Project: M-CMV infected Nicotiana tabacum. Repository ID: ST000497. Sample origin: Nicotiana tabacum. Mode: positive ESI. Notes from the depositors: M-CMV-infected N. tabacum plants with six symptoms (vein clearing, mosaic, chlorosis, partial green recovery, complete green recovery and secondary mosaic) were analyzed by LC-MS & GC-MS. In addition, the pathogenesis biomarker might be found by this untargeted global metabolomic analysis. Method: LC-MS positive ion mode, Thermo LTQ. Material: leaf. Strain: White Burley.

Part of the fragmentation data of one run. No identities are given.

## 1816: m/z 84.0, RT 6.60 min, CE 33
strong (>30%): 83.8
weak (<5%): 82.9

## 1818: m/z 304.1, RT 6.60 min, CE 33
strong (>30%): 286.7
medium (5-30%): 199.1

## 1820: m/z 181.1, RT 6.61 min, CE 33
strong (>30%): 163.1 134.1 133.1
medium (5-30%): 162.2 148.9 135.0 132.5
weak (<5%): 164.2

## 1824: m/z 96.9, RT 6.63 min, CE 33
strong (>30%): 97.0
weak (<5%): 69.1

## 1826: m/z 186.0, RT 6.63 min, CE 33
strong (>30%): 169.0 168.1 167.1 153.8 153.1 109.9
medium (5-30%): 171.8 170.0 158.1 156.9 150.9 150.0 149.2 143.0 139.1 138.1 111.0 94.9

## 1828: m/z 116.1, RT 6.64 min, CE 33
strong (>30%): 115.9 83.9
medium (5-30%): 96.9
weak (<5%): 86.9 83.0

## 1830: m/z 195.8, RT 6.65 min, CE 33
strong (>30%): 164.0
medium (5-30%): 163.1
weak (<5%): 181.8

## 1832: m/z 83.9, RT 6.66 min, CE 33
strong (>30%): 83.9

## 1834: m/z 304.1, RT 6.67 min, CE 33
strong (>30%): 286.8
medium (5-30%): 199.2

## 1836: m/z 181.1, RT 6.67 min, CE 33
strong (>30%): 163.0 134.0 133.0
medium (5-30%): 164.0 161.9 149.1 135.0
weak (<5%): 131.9

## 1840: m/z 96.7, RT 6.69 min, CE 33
strong (>30%): 96.9
weak (<5%): 78.9

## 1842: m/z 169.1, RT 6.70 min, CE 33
strong (>30%): 150.9 141.1
medium (5-30%): 151.9 150.1 140.2 136.9 123.0 121.9

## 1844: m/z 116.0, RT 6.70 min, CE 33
strong (>30%): 115.9 83.8
medium (5-30%): 96.9 86.9 83.1
weak (<5%): 87.8

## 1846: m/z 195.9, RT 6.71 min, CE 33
strong (>30%): 163.9
medium (5-30%): 181.8 163.2
weak (<5%): 177.1

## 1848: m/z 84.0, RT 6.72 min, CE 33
strong (>30%): 83.8

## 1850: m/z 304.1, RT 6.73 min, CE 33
strong (>30%): 286.9
medium (5-30%): 286.2 199.2

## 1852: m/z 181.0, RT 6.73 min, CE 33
strong (>30%): 163.0 134.0 133.1
medium (5-30%): 162.0 148.9 135.0
weak (<5%): 164.1 132.1

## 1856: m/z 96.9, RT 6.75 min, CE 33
strong (>30%): 96.9
weak (<5%): 78.9

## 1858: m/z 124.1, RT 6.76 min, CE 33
strong (>30%): 124.0 106.8
medium (5-30%): 67.9
weak (<5%): 106.1

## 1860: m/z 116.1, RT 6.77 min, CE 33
strong (>30%): 115.9 83.8
medium (5-30%): 96.9
weak (<5%): 98.0 87.9 86.9 82.9

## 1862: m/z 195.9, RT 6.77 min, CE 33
strong (>30%): 163.9
medium (5-30%): 181.7 177.1 163.1
weak (<5%): 178.0

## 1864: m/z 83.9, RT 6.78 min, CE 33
strong (>30%): 83.8
weak (<5%): 55.0

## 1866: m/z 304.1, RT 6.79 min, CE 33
strong (>30%): 286.9
medium (5-30%): 199.0

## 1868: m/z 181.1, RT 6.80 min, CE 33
strong (>30%): 162.9 134.0 133.1
medium (5-30%): 162.0 149.0 135.0 132.1
weak (<5%): 164.1

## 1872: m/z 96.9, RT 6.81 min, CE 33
strong (>30%): 96.9
weak (<5%): 78.9

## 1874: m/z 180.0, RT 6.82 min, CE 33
strong (>30%): 163.1 134.0 133.0
medium (5-30%): 162.3 161.0 151.0 146.9 135.1 132.1
weak (<5%): 180.0 152.1 123.0

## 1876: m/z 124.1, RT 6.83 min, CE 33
strong (>30%): 123.9 107.0
medium (5-30%): 106.1 67.8

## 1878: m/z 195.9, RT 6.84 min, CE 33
strong (>30%): 163.8
medium (5-30%): 178.0 177.1 163.1
weak (<5%): 181.8 179.0

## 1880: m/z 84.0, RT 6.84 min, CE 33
strong (>30%): 83.9

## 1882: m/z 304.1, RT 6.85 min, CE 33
strong (>30%): 286.8
medium (5-30%): 199.1

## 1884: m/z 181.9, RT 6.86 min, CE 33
strong (>30%): 135.0 134.0 133.0
medium (5-30%): 164.0 163.1
weak (<5%): 165.0 161.9 148.9 136.1

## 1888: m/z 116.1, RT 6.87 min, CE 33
strong (>30%): 115.9 83.9
medium (5-30%): 96.9
weak (<5%): 87.1 83.2

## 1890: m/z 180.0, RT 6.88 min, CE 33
strong (>30%): 163.1 134.1 133.0
medium (5-30%): 162.2 161.1 151.0 147.0 135.1 132.2
weak (<5%): 180.2 152.1 123.0

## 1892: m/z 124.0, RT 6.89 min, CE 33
strong (>30%): 123.9 107.0
medium (5-30%): 106.3 67.9

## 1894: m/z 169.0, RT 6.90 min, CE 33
strong (>30%): 151.1 141.0
medium (5-30%): 152.0 149.9 139.9 122.0
weak (<5%): 123.1

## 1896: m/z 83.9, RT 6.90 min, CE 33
strong (>30%): 83.9

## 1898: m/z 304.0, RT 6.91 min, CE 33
strong (>30%): 286.9
medium (5-30%): 285.4 199.1

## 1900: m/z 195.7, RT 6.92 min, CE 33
strong (>30%): 163.9 163.1
medium (5-30%): 179.0 177.9 177.1
weak (<5%): 181.9 167.0 134.1

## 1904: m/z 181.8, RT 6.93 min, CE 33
strong (>30%): 134.9 134.0 133.0
medium (5-30%): 163.9 162.9 136.0
weak (<5%): 161.9 148.8

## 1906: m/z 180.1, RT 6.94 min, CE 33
strong (>30%): 163.1 134.0 133.1
medium (5-30%): 162.0 161.0 152.0 150.9 146.8 135.0 132.0
weak (<5%): 123.0

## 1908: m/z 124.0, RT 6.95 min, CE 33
strong (>30%): 123.9 107.1
medium (5-30%): 106.5 68.0
weak (<5%): 95.0

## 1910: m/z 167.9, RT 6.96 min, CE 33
strong (>30%): 151.1 150.0 149.1 121.0
medium (5-30%): 140.1 138.9 134.9 123.0 122.1 83.9
weak (<5%): 131.9 130.9 125.3 107.0 85.0

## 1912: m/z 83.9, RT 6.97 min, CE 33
strong (>30%): 83.8

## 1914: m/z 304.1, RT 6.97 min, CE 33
strong (>30%): 286.8
medium (5-30%): 199.0
weak (<5%): 285.3

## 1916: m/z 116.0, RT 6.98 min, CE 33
strong (>30%): 116.0 83.9
medium (5-30%): 96.9
weak (<5%): 88.0 86.9

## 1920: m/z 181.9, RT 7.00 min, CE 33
strong (>30%): 134.9 134.0 133.0
medium (5-30%): 163.9 163.2 136.0
weak (<5%): 165.0 162.0

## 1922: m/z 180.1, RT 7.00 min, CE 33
strong (>30%): 163.1 134.1 133.1
medium (5-30%): 162.0 161.0 151.0 135.0 132.0
weak (<5%): 152.0 147.0 123.0

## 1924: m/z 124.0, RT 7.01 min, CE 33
strong (>30%): 123.9 106.9
medium (5-30%): 67.9

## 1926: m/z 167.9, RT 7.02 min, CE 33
strong (>30%): 151.0 149.9 148.9 121.0
medium (5-30%): 140.1 139.1 123.0 121.9 84.9 83.8
weak (<5%): 168.1 134.9 131.0 125.0

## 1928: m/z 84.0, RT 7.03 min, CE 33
strong (>30%): 83.9

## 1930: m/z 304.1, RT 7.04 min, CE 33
strong (>30%): 286.9
medium (5-30%): 286.2 199.0

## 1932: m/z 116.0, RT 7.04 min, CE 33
strong (>30%): 115.9 83.8
medium (5-30%): 96.9
weak (<5%): 98.9 98.0 88.0 86.9

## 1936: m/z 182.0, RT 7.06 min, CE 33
strong (>30%): 135.1 134.0 132.9
medium (5-30%): 163.9 163.0 136.0
weak (<5%): 165.0

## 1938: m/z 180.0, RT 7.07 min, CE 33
strong (>30%): 163.0 134.0 133.0
medium (5-30%): 161.9 161.0 151.0 135.0 132.0
weak (<5%): 152.0 147.0 122.9

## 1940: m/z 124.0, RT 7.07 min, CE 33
strong (>30%): 124.0 106.8
medium (5-30%): 67.7
weak (<5%): 105.9

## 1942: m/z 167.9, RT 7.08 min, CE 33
strong (>30%): 151.0 149.9 121.0
medium (5-30%): 149.0 139.9 139.1 123.0 122.0 84.0
weak (<5%): 168.0 131.9 131.1 85.0

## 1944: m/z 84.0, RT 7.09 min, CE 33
strong (>30%): 83.9

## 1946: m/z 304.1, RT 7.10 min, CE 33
strong (>30%): 286.8
medium (5-30%): 199.2
weak (<5%): 285.5

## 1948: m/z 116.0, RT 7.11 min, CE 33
strong (>30%): 116.0 83.9
medium (5-30%): 96.8 86.9
weak (<5%): 97.9 88.0

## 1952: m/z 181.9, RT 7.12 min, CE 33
strong (>30%): 135.0 134.0 133.1
medium (5-30%): 164.0 163.2 136.1
weak (<5%): 162.0

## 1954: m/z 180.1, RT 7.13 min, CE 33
strong (>30%): 163.0 134.0 132.9
medium (5-30%): 162.0 160.9 150.9 135.1 132.0
weak (<5%): 180.0 152.0 146.8 123.0

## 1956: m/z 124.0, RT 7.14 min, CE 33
strong (>30%): 123.9 106.9
medium (5-30%): 67.9
weak (<5%): 105.9

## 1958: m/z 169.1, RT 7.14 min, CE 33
strong (>30%): 151.0 141.0
medium (5-30%): 152.0 150.0 140.0
weak (<5%): 123.1 122.0

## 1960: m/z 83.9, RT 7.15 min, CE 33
strong (>30%): 83.8

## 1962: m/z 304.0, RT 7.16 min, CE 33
strong (>30%): 286.8
medium (5-30%): 199.1
weak (<5%): 285.4

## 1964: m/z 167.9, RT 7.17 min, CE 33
strong (>30%): 151.0 149.9 149.0 140.2 120.9
medium (5-30%): 139.0 125.0 123.0 122.0 83.9
weak (<5%): 168.1 136.1 135.1 132.0 120.2 84.9

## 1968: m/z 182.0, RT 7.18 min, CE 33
strong (>30%): 134.9 134.0 133.0
medium (5-30%): 163.8 162.9 136.0
weak (<5%): 165.0 161.9

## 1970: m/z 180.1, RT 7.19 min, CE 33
strong (>30%): 163.0 134.1 133.0
medium (5-30%): 162.0 161.0 151.0 135.0 132.2
weak (<5%): 180.0 152.0 147.0 123.0

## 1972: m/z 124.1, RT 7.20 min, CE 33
strong (>30%): 123.9 107.0
medium (5-30%): 68.0
weak (<5%): 106.0

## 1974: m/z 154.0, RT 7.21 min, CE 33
strong (>30%): 135.8
medium (5-30%): 134.9
weak (<5%): 136.9 124.9 107.0

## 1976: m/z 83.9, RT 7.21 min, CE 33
strong (>30%): 83.9
weak (<5%): 82.9

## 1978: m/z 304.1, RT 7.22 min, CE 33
strong (>30%): 287.1 286.4
medium (5-30%): 199.0
weak (<5%): 285.2

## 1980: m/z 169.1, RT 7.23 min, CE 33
strong (>30%): 151.1 141.0
medium (5-30%): 152.0 150.1 140.0 121.9
weak (<5%): 123.0

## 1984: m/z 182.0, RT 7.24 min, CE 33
strong (>30%): 135.0 134.0 133.0
medium (5-30%): 163.9 163.0 136.1
weak (<5%): 165.0 161.9
